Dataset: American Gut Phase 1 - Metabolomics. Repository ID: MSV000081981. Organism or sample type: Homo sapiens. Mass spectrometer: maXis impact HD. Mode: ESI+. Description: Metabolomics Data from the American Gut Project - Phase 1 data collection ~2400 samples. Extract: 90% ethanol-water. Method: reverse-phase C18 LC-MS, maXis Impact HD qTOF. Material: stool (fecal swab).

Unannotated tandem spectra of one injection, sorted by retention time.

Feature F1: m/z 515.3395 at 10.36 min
strong (>30%): 83.087 233.985 348.191 370.191 389.198 413.192 445.250 469.303 471.314 481.371 512.385 512.407 512.856 513.362 513.408
medium (5-30%): 449.206

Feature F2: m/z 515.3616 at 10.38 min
strong (>30%): 127.148 159.131 201.082 209.082 249.123 277.936 288.951 330.846 336.764 346.120 353.235 381.802 441.280 470.330 474.272 479.325 513.285 513.359

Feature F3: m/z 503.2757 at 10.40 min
strong (>30%): 503.283
medium (5-30%): 175.136 212.096 331.214 343.098 399.224 400.207 400.248 437.189 454.163 460.979 501.208
weak (<5%): 191.026 270.979 284.111 370.207 415.237 433.005 436.977 457.276 458.284 484.925 500.326 501.141 501.349

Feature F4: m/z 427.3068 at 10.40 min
strong (>30%): 427.302
medium (5-30%): 209.018 425.277
weak (<5%): 95.011 143.127 195.896 336.318 383.163 393.370 425.035

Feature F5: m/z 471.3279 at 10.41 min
strong (>30%): 471.329
medium (5-30%): 426.868
weak (<5%): 190.869 192.081 326.333 336.986 469.347 469.442

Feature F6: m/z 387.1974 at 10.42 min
strong (>30%): 387.201
medium (5-30%): 90.975 122.106 184.026 185.885 216.922 242.300 304.982 324.192 329.206 341.188 370.441 370.978 385.251 385.370
weak (<5%): 175.132 217.931 340.359

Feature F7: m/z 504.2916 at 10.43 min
strong (>30%): 457.278 460.178 501.360 502.341
medium (5-30%): 103.039 239.171 241.097 275.036 336.988 389.805 399.231 399.261 400.238 411.241 418.980 437.198 458.280 464.975 465.002 486.330 500.455 501.409 501.768 502.445

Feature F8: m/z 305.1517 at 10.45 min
strong (>30%): 147.003 173.055 245.100 283.992 303.208

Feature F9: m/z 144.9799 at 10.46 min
strong (>30%): 121.966
medium (5-30%): 131.961 144.983
weak (<5%): 119.974 133.967

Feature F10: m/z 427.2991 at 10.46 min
strong (>30%): 427.304
medium (5-30%): 120.120 425.309
weak (<5%): 219.124 257.102 259.130 263.125 338.335 361.195 371.122 381.304 384.467 387.052 407.363 425.189

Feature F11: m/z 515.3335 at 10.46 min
strong (>30%): 116.077 216.918 283.256 349.191 370.237 405.441 448.314 468.958 469.303 472.283 498.411 512.517

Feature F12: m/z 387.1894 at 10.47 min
strong (>30%): 339.333 341.190 385.259 385.301
medium (5-30%): 226.883 273.140 383.272 385.142

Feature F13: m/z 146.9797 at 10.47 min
strong (>30%): 123.964 133.959
medium (5-30%): 122.953 146.976

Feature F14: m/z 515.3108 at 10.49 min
strong (>30%): 104.993 143.106 169.042 171.143 204.980 205.163 277.260 281.110 309.808 319.997 409.148 411.265 411.384 427.245 431.351 467.215 469.316 472.975 513.522

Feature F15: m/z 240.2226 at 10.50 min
strong (>30%): 180.029 181.160 198.217 223.190
